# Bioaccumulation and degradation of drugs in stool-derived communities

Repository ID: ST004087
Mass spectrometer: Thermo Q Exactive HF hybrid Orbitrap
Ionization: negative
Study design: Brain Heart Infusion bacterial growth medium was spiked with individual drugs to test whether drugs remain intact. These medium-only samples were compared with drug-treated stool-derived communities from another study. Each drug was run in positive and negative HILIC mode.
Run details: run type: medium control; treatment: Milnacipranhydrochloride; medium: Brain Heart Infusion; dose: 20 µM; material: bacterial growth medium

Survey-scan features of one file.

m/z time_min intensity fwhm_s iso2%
250.133 2.00 2.5e5 3 -
131.034 2.00 2.3e5 9 -
143.034 2.00 2.2e5 6 -
98.035 2.00 2.0e5 2 -
275.071 2.00 1.9e5 5 -
169.098 2.00 1.9e5 2 -
312.132 2.00 1.9e5 2 -
62.284 2.00 1.8e5 3 -
271.146 2.00 1.7e5 3 -
62.283 2.00 1.7e5 3 -
149.045 2.00 1.7e5 7 -
405.236 2.00 1.4e5 4 -
94.980 2.01 1.2e6 3 -
241.083 2.01 1.2e6 4 -
184.072 2.01 9.7e5 4 17
367.105 2.01 5.1e5 4 -
298.130 2.01 4.6e5 3 -
414.200 2.01 3.6e5 2 -
493.315 2.01 3.1e5 2 -
530.239 2.01 2.8e5 3 -
404.171 2.01 2.2e5 2 -
557.259 2.01 1.9e5 3 -
388.209 2.01 1.8e5 6 -
275.045 2.01 1.8e5 3 -
431.192 2.01 1.8e5 4 -
590.251 2.01 1.7e5 1 -
366.109 2.01 1.6e5 3 -
123.565 2.01 1.3e5 3 -
229.098 2.01 1.3e5 2 -
550.362 2.01 1.3e5 5 -
399.225 2.01 1.3e5 3 -
68.995 2.01 9.1e5 14 -
242.052 2.01 5.7e5 7 -
198.088 2.01 2.8e5 3 -
157.014 2.01 2.1e5 9 -
411.108 2.01 2.1e5 3 -
427.293 2.01 1.4e5 4 -
306.157 2.02 9.6e5 2 -
625.303 2.02 5.0e5 3 -
468.247 2.02 2.0e5 4 -
78.779 2.02 1.6e5 6 -
232.028 2.02 1.3e5 3 -
61.987 2.03 5.4e5 6 -
279.148 2.03 4.6e5 3 -
343.096 2.03 3.9e5 3 -
244.169 2.03 3.3e5 2 -
397.209 2.03 3.0e5 3 -
299.034 2.03 2.9e5 3 -
199.181 2.03 2.3e5 3 -
352.163 2.03 2.0e5 3 -
441.236 2.03 1.5e5 9 -
150.055 2.03 1.4e5 2 -
78.781 2.03 1.4e5 6 -
340.224 2.03 1.4e6 9 -
60.793 2.03 4.3e5 3 -
458.263 2.03 3.8e5 2 -
60.792 2.03 3.5e5 3 -
372.157 2.03 3.4e5 4 -
690.384 2.03 2.2e5 3 -
195.113 2.03 2.2e5 3 -
311.159 2.03 2.1e5 3 -
306.167 2.03 1.9e5 3 -
406.235 2.03 1.6e5 3 -
281.145 2.03 1.6e5 3 -
316.167 2.04 7.8e5 2 -
582.315 2.04 4.1e5 2 -
354.141 2.04 2.9e5 5 -
538.362 2.04 1.8e5 3 -
450.236 2.04 1.4e5 5 -
887.469 2.05 7.7e5 4 16
376.225 2.05 7.3e5 3 -
346.141 2.05 4.6e5 3 -
212.093 2.05 2.9e5 3 -
124.040 2.05 2.4e5 38 -
443.204 2.05 1.6e5 2 -
289.104 2.05 1.3e5 5 -
283.120 2.05 1.3e6 2 -
247.039 2.05 4.1e5 3 -
329.126 2.05 3.5e5 2 -
399.261 2.05 2.9e5 3 -
235.120 2.06 5.6e5 2 -
216.930 2.06 2.6e5 7 -
390.167 2.06 2.6e5 3 -
344.097 2.06 2.6e5 3 -
496.315 2.06 1.8e5 3 -
333.131 2.06 1.7e5 8 -
226.862 2.07 1.2e6 2 -
144.909 2.07 7.9e5 2 -
192.077 2.07 6.8e5 3 -
266.115 2.07 5.5e5 3 -
225.865 2.07 2.5e5 2 -
246.848 2.07 2.4e5 3 -
143.901 2.07 1.4e5 2 -
324.791 2.07 1.3e5 2 -
306.157 2.08 4.2e5 2 -
80.964 2.08 2.6e5 3 -
575.203 2.08 2.5e5 4 -
268.032 2.08 2.4e5 5 -
523.124 2.08 2.4e5 3 -
352.163 2.08 2.3e5 2 -
439.140 2.08 1.9e5 4 -
467.080 2.08 1.1e6 2 -
267.092 2.08 8.8e5 2 -
634.325 2.08 7.3e5 3 9
165.076 2.08 6.4e5 3 -
240.099 2.08 5.1e5 3 -
412.209 2.08 4.7e5 3 -
295.053 2.08 4.6e5 3 -
421.137 2.08 3.1e5 2 -
332.114 2.08 1.9e5 3 -
313.098 2.08 1.7e5 2 -
125.024 2.08 1.5e5 4 -
327.063 2.08 1.3e5 3 -
373.069 2.09 1.5e6 3 5
173.056 2.09 1.2e6 3 -
519.159 2.09 1.1e6 3 11
322.072 2.09 6.7e5 3 -
143.045 2.09 3.6e5 3 -
211.082 2.09 3.1e5 3 -
537.239 2.09 2.9e5 2 -
358.083 2.09 2.0e5 2 -
215.086 2.09 1.9e5 6 -
297.049 2.09 1.9e5 3 -
487.187 2.09 1.6e5 4 -
391.220 2.09 1.4e5 3 -
316.167 2.10 1.2e6 3 -
231.932 2.10 8.2e5 22 -
113.035 2.10 8.1e5 3 -
442.218 2.10 3.7e5 3 -
391.149 2.10 2.6e5 2 -
364.201 2.10 2.5e5 3 -
413.277 2.10 1.9e5 6 -
685.361 2.10 1.8e5 2 -
145.991 2.10 1.8e5 4 -
763.373 2.10 1.6e5 2 -
191.001 2.10 1.4e5 3 -
588.308 2.10 1.4e5 3 -
509.237 2.11 4.1e5 3 -
404.113 2.11 3.2e5 3 -
527.157 2.11 2.3e5 3 -
539.267 2.11 2.1e5 2 -
375.121 2.11 2.0e5 2 -
488.183 2.11 1.3e5 2 -
61.987 2.11 5.3e5 3 -
493.188 2.11 3.5e5 2 -
303.050 2.11 2.0e5 2 -
125.035 2.11 1.4e5 3 -
188.035 2.11 1.4e5 2 -
441.236 2.12 9.3e5 3 -
245.114 2.12 8.8e5 5 -
261.055 2.12 6.9e5 3 -
259.130 2.12 6.8e5 7 -
234.101 2.12 5.9e5 2 -
211.028 2.12 2.9e5 20 -
671.306 2.12 2.8e5 3 -
264.076 2.12 2.4e5 2 -
454.232 2.12 1.8e5 3 -
477.213 2.12 1.4e5 3 -
326.209 2.13 1.5e6 6 -
378.143 2.13 5.8e5 4 -
100.003 2.13 2.5e5 4 -
281.125 2.13 2.2e5 2 -
429.218 2.13 2.1e5 4 -
392.220 2.13 1.9e5 4 -
443.179 2.13 1.8e5 3 -
361.137 2.13 1.7e5 3 -
330.113 2.13 1.4e5 3 -
305.048 2.13 1.3e5 2 -
625.336 2.13 1.5e6 3 8
342.167 2.13 1.0e6 3 -
139.984 2.13 1.0e6 3 -
358.181 2.13 3.8e5 7 -
348.193 2.13 2.2e5 3 -
412.134 2.13 2.1e5 4 -
385.246 2.13 1.7e5 3 -
692.401 2.13 1.3e5 3 -
314.184 2.14 1.2e6 3 -
219.008 2.14 4.7e5 3 -
264.088 2.14 4.5e5 3 -
322.131 2.14 3.4e5 2 -
317.135 2.14 1.9e5 3 -
415.220 2.14 1.5e5 5 -
302.162 2.14 1.5e5 2 -
440.201 2.14 1.4e5 4 -
264.055 2.14 1.3e5 3 -
295.112 2.15 7.9e5 3 -
526.234 2.15 3.8e5 3 -
362.209 2.15 1.4e5 2 -
302.151 2.16 6.2e5 2 -
195.114 2.16 1.5e5 2 -
678.384 2.16 1.5e5 3 -
360.178 2.16 1.3e5 5 -
437.277 2.16 1.1e6 5 -
344.146 2.16 8.3e5 3 -
233.109 2.16 7.8e5 2 -
296.100 2.16 6.7e5 2 -
424.184 2.16 5.4e5 2 -
233.173 2.16 4.2e5 4 -
153.066 2.16 3.7e5 3 -
367.162 2.16 3.3e5 2 -
477.272 2.16 3.3e5 2 -
233.090 2.16 3.1e5 4 -
428.202 2.16 2.7e5 3 -
333.029 2.16 2.5e5 2 -
439.208 2.16 2.3e5 6 -
536.262 2.16 2.0e5 2 -
215.140 2.16 2.0e5 3 -
280.083 2.16 1.7e5 2 -
233.122 2.16 1.7e5 3 -
222.044 2.16 1.3e5 2 -
183.092 2.16 1.3e5 2 -
233.036 2.17 4.6e5 3 -
603.266 2.17 2.6e5 1 -
505.194 2.17 2.5e5 6 -
522.330 2.17 2.3e5 4 -
552.268 2.17 2.1e5 2 -
579.352 2.17 1.9e5 2 -
383.194 2.17 1.9e5 13 -
470.214 2.17 1.6e5 3 -
399.262 2.17 1.5e5 4 -
513.250 2.17 1.3e5 2 -
197.066 2.18 3.8e5 3 -
219.089 2.18 2.8e5 2 -
443.288 2.18 1.4e5 3 -
116.071 2.18 7.9e5 12 -
360.195 2.18 6.0e5 3 -
151.060 2.18 5.4e5 3 -
265.075 2.18 2.0e5 2 -
207.836 2.19 1.5e6 2 -
368.102 2.19 6.8e5 3 -
228.088 2.19 4.5e5 3 -
209.833 2.19 4.4e5 3 -
256.822 2.19 3.6e5 2 -
253.827 2.19 3.4e5 2 -
258.819 2.19 3.4e5 2 -
262.072 2.19 2.8e5 2 -
219.845 2.19 2.8e5 3 -
197.056 2.19 2.1e5 3 -
285.000 2.19 1.6e5 3 -
319.130 2.19 1.3e5 2 -
227.049 2.20 9.9e5 3 -
360.133 2.20 5.4e5 3 -
426.236 2.20 5.4e5 2 -
221.024 2.20 5.0e5 3 -
201.088 2.20 4.5e5 2 -
353.147 2.20 4.4e5 2 -
221.903 2.20 4.3e5 2 -
486.203 2.20 4.2e5 2 -
396.171 2.20 3.7e5 3 -
205.073 2.20 3.6e5 2 -
133.015 2.20 3.3e5 2 -
192.033 2.20 3.2e5 2 -
419.170 2.20 3.2e5 3 -
397.246 2.20 3.2e5 6 -
203.067 2.20 3.2e5 6 -
255.066 2.20 3.0e5 2 -
239.044 2.20 2.9e5 3 -
250.039 2.20 2.7e5 2 -
315.156 2.20 2.7e5 4 -
401.205 2.20 2.5e5 3 -
257.151 2.20 2.5e5 2 -
491.215 2.20 2.3e5 2 -
394.158 2.20 2.2e5 1 -
295.052 2.20 2.1e5 2 -
232.119 2.20 1.7e5 3 -
467.208 2.20 1.7e5 3 -
411.262 2.20 1.6e5 3 -
364.182 2.20 1.6e5 2 -
172.097 2.20 1.5e5 14 -
180.066 2.21 1.3e6 2 -
392.106 2.21 1.3e6 3 27
256.119 2.21 1.2e6 3 -
230.115 2.21 1.0e6 3 -
259.049 2.21 9.2e5 2 -
193.815 2.21 8.6e5 3 -
266.091 2.21 8.4e5 3 -
197.012 2.21 7.8e5 5 -
380.196 2.21 7.8e5 2 -
338.139 2.21 7.1e5 2 -
92.927 2.21 6.9e5 5 -
545.283 2.21 6.2e5 3 -
80.974 2.21 5.8e5 2 -
324.157 2.21 5.7e5 4 -
272.125 2.21 4.9e5 3 -
98.798 2.21 4.9e5 2 -
230.067 2.21 4.7e5 3 -
290.103 2.21 4.6e5 2 -
94.924 2.21 4.6e5 5 -
344.219 2.21 4.5e5 4 -
234.044 2.21 4.3e5 3 -
214.072 2.21 4.1e5 7 -
283.082 2.21 3.9e5 2 -
98.800 2.21 3.9e5 2 -
473.254 2.21 3.7e5 3 -
469.231 2.21 3.7e5 3 -
254.016 2.21 3.5e5 2 -
164.874 2.21 3.5e5 3 -
261.046 2.21 3.5e5 3 -
292.096 2.21 3.1e5 2 -
301.070 2.21 2.9e5 3 -
308.102 2.21 2.8e5 3 -
293.091 2.21 2.7e5 3 -
465.194 2.21 2.6e5 5 -
289.141 2.21 2.6e5 3 -
413.204 2.21 2.6e5 7 -
348.193 2.21 2.5e5 3 -
301.141 2.21 2.3e5 3 -
185.031 2.21 2.2e5 5 -
188.092 2.21 2.1e5 5 -
386.193 2.21 2.1e5 3 -
498.257 2.21 2.1e5 4 -
268.088 2.21 2.1e5 3 -
241.083 2.21 2.1e5 3 -
359.147 2.21 1.9e5 5 -
172.061 2.21 1.8e5 7 -
475.253 2.21 1.7e5 4 -
66.283 2.21 1.6e5 3 -
396.156 2.21 1.5e5 3 -
111.008 2.21 1.4e5 4 -
504.223 2.21 1.4e5 3 -
356.129 2.21 1.5e6 3 -
402.118 2.21 1.4e6 2 -
302.151 2.21 1.3e6 2 -
177.040 2.21 9.5e5 3 -
463.197 2.21 8.5e5 2 -
592.292 2.21 7.7e5 2 -
127.025 2.21 6.6e5 2 -
166.017 2.21 6.4e5 2 -
338.128 2.21 6.2e5 2 27
116.017 2.21 5.7e5 3 -
183.015 2.21 4.7e5 3 -
132.946 2.21 4.6e5 3 -
602.332 2.21 4.4e5 3 -
246.098 2.21 3.7e5 5 -
227.033 2.21 3.7e5 3 -
407.113 2.21 3.5e5 2 -
185.165 2.21 3.3e5 3 -
302.560 2.21 3.3e5 3 -
320.125 2.21 3.2e5 3 -
285.076 2.21 3.1e5 3 -
172.842 2.21 2.7e5 3 -
594.289 2.21 2.5e5 2 -
168.832 2.21 2.4e5 4 -
322.111 2.21 2.4e5 2 -
435.238 2.21 2.2e5 4 -
415.163 2.21 2.2e5 2 -
83.529 2.21 1.9e5 4 -
226.109 2.21 1.9e5 2 -
333.130 2.21 1.8e5 6 -
66.284 2.21 1.8e5 3 -
551.284 2.21 1.8e5 3 -
199.799 2.21 1.8e5 4 -
302.066 2.21 1.8e5 2 -
233.060 2.21 1.7e5 5 -
371.136 2.21 1.7e5 2 -
256.130 2.21 1.7e5 3 -
83.530 2.21 1.5e5 3 -
353.112 2.21 1.3e5 6 -
208.934 2.22 1.4e6 3 -
427.220 2.22 9.6e5 3 -
155.865 2.22 8.9e5 5 -
687.421 2.22 7.6e5 3 -
210.931 2.22 6.4e5 2 -
482.299 2.22 5.0e5 2 -
159.845 2.22 4.7e5 3 -
70.945 2.22 4.3e5 4 -
72.942 2.22 3.9e5 4 -
87.972 2.22 3.7e5 3 -
319.094 2.22 3.1e5 5 -
285.146 2.22 2.7e5 3 -
372.156 2.22 2.7e5 3 -
164.796 2.22 2.6e5 5 -
135.894 2.22 2.5e5 5 -
170.833 2.22 2.5e5 5 -
269.037 2.22 2.4e5 3 -
384.169 2.22 2.3e5 3 -
407.207 2.22 2.2e5 2 -
157.862 2.22 2.2e5 5 -
254.151 2.22 2.1e5 2 -
363.120 2.22 2.1e5 2 -
144.969 2.22 1.6e5 2 -
74.536 2.22 1.5e5 3 -
200.092 2.22 1.4e5 6 -
246.044 2.22 1.4e5 3 -
213.017 2.22 1.4e5 5 -
82.971 2.23 1.0e6 2 -
136.891 2.23 7.1e5 4 -
557.333 2.23 4.7e5 1 -
230.153 2.23 4.3e5 3 -
274.141 2.23 4.1e5 3 -
140.975 2.23 3.8e5 3 -
174.946 2.23 3.3e5 3 -
651.325 2.23 3.2e5 2 -
264.099 2.23 2.7e5 2 -
270.146 2.23 2.6e5 2 -
455.192 2.23 1.8e5 2 -
164.875 2.23 1.7e5 3 -
320.135 2.23 1.7e5 2 -
132.899 2.23 1.6e5 2 -
371.230 2.23 1.6e5 3 -
